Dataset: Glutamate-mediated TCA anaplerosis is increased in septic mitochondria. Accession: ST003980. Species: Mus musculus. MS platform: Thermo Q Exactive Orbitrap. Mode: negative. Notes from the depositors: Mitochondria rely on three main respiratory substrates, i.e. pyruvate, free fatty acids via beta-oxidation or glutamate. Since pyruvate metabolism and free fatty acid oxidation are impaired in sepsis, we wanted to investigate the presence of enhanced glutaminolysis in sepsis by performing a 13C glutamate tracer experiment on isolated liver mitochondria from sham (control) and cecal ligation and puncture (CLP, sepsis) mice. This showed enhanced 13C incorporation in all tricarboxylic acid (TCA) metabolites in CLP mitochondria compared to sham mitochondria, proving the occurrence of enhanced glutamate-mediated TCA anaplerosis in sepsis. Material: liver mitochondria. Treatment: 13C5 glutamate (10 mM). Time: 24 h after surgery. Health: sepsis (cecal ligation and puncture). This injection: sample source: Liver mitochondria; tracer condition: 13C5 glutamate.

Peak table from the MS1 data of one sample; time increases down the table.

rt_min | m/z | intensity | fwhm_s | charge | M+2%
15.68 | 175.098 | 1.5e6 | 11 | - | -
15.70 | 177.041 | 4.3e5 | 20 | - | -
15.70 | 119.035 | 2.8e5 | 8 | - | -
15.73 | 119.035 | 2.9e5 | 4 | - | -
15.75 | 151.063 | 1.9e5 | 13 | - | -
15.78 | 173.082 | 1.1e6 | 38 | - | -
15.79 | 129.092 | 1.2e6 | 16 | 1 | -
15.79 | 164.889 | 2.0e5 | 24 | - | -
15.84 | 255.086 | 2.8e5 | 20 | - | -
15.86 | 156.895 | 2.4e5 | 22 | - | -
15.87 | 333.113 | 8.6e5 | 11 | 1 | 5
15.89 | 96.960 | 2.9e6 | 17 | - | -
15.91 | 160.893 | 3.0e5 | 23 | - | -
15.91 | 314.210 | 2.2e5 | 11 | 1 | -
15.92 | 162.894 | 4.1e5 | 24 | - | -
15.92 | 159.894 | 2.6e5 | 23 | - | -
15.96 | 119.035 | 2.4e5 | 9 | - | -
15.97 | 283.029 | 2.5e5 | 206 | - | -
16.02 | 161.082 | 3.4e5 | 24 | - | -
16.06 | 472.279 | 2.0e5 | 9 | 1 | -
16.06 | 371.231 | 1.9e5 | 12 | 1 | -
16.10 | 110.976 | 1.1e6 | 60 | - | -
16.10 | 328.225 | 3.9e5 | 15 | - | -
16.11 | 175.098 | 4.3e6 | 17 | 1 | 1
16.11 | 119.035 | 2.9e5 | 4 | - | -
16.18 | 119.035 | 2.6e5 | 7 | - | -
16.28 | 103.040 | 4.6e6 | 4 | - | -
16.30 | 73.030 | 9.1e5 | 42 | 1 | -
16.30 | 119.035 | 2.6e5 | 7 | - | -
16.30 | 143.035 | 2.1e5 | 7 | - | -
16.34 | 118.030 | 3.7e5 | 275 | - | -
16.34 | 135.046 | 2.5e5 | 85 | - | -
16.35 | 94.030 | 1.1e6 | 393 | - | -
16.35 | 146.025 | 6.4e5 | 554 | - | -
16.35 | 309.094 | 3.6e5 | 20 | 1 | -
16.35 | 163.004 | 2.4e5 | 7 | - | -
16.36 | 227.091 | 2.9e6 | 19 | 1 | -
16.37 | 173.010 | 5.9e5 | 10 | - | -
16.37 | 129.020 | 3.3e5 | 17 | - | -
16.37 | 85.030 | 2.1e5 | 101 | - | -
16.41 | 111.009 | 3.8e5 | 15 | - | -
16.43 | 138.020 | 3.0e5 | 21 | - | -
16.44 | 191.020 | 2.5e6 | 13 | 1 | 2
16.44 | 302.152 | 2.3e5 | 11 | 1 | -
16.45 | 143.035 | 2.5e5 | 13 | - | -
16.48 | 314.209 | 2.6e5 | 20 | - | -
16.49 | 243.136 | 7.4e5 | 12 | 1 | -
16.49 | 328.139 | 2.2e5 | 23 | - | -
16.53 | 119.035 | 2.1e5 | 5 | - | -
16.55 | 368.243 | 3.2e5 | 28 | - | -
16.59 | 103.040 | 4.5e6 | 6 | - | -
16.61 | 87.045 | 4.6e6 | 4 | - | -
16.62 | 286.240 | 4.5e6 | 29 | 1 | 1
16.65 | 103.040 | 3.9e6 | 2 | - | -
16.66 | 300.194 | 2.9e5 | 13 | 1 | -
16.69 | 327.136 | 1.1e6 | 23 | - | -
16.70 | 103.040 | 4.3e6 | 4 | - | -
16.70 | 159.103 | 2.4e6 | 61 | - | -
16.74 | 103.040 | 4.8e6 | 5 | - | -
16.74 | 159.103 | 2.8e6 | 4 | - | -
16.79 | 87.045 | 4.4e6 | 4 | - | -
16.85 | 119.035 | 2.7e5 | 19 | - | -
16.86 | 103.040 | 4.3e6 | 8 | - | -
16.86 | 159.103 | 3.1e6 | 7 | - | -
16.86 | 155.072 | 4.7e5 | 37 | - | -
16.87 | 142.124 | 5.2e5 | 79 | - | -
16.87 | 157.087 | 4.7e5 | 198 | - | -
16.89 | 191.020 | 6.2e5 | 12 | - | -
16.91 | 87.045 | 4.9e6 | 4 | - | -
16.95 | 103.040 | 4.1e6 | 2 | - | -
16.95 | 129.056 | 4.9e5 | 44 | 1 | -
16.96 | 159.103 | 3.7e6 | 5 | - | -
16.97 | 103.040 | 4.4e6 | 3 | - | -
17.02 | 121.030 | 2.1e6 | 13 | 1 | -
17.05 | 159.103 | 4.0e6 | 4 | - | -
17.05 | 121.030 | 1.9e6 | 14 | 1 | -
17.06 | 154.088 | 5.6e5 | 41 | - | -
17.09 | 103.040 | 4.3e6 | 10 | - | -
17.09 | 127.015 | 1.1e6 | 19 | - | -
17.09 | 111.082 | 1.1e6 | 27 | 1 | -
17.09 | 119.035 | 2.6e5 | 11 | - | -
17.10 | 172.098 | 9.4e5 | 39 | - | -
17.12 | 127.077 | 3.1e5 | 38 | 1 | -
17.19 | 103.040 | 4.0e6 | 4 | - | -
17.21 | 325.175 | 3.5e5 | 15 | 1 | -
17.29 | 103.040 | 4.0e6 | 7 | - | -
17.29 | 121.030 | 1.1e6 | 34 | - | -
17.32 | 119.035 | 2.3e5 | 17 | - | -
17.36 | 103.040 | 3.7e6 | 5 | - | -
17.37 | 385.247 | 3.1e5 | 14 | - | -
17.39 | 145.087 | 2.1e6 | 2 | - | -
17.39 | 110.976 | 1.1e6 | 13 | - | -
17.42 | 87.045 | 4.5e6 | 4 | - | -
17.45 | 145.087 | 2.0e6 | 39 | - | -
17.46 | 103.040 | 2.8e6 | 4 | - | -
17.47 | 244.175 | 7.5e5 | 31 | 1 | -
17.56 | 173.082 | 5.9e5 | 18 | 1 | -
17.60 | 159.100 | 1.9e5 | 8 | - | -
17.69 | 103.040 | 3.9e6 | 18 | - | -
17.69 | 119.035 | 2.8e5 | 10 | - | -
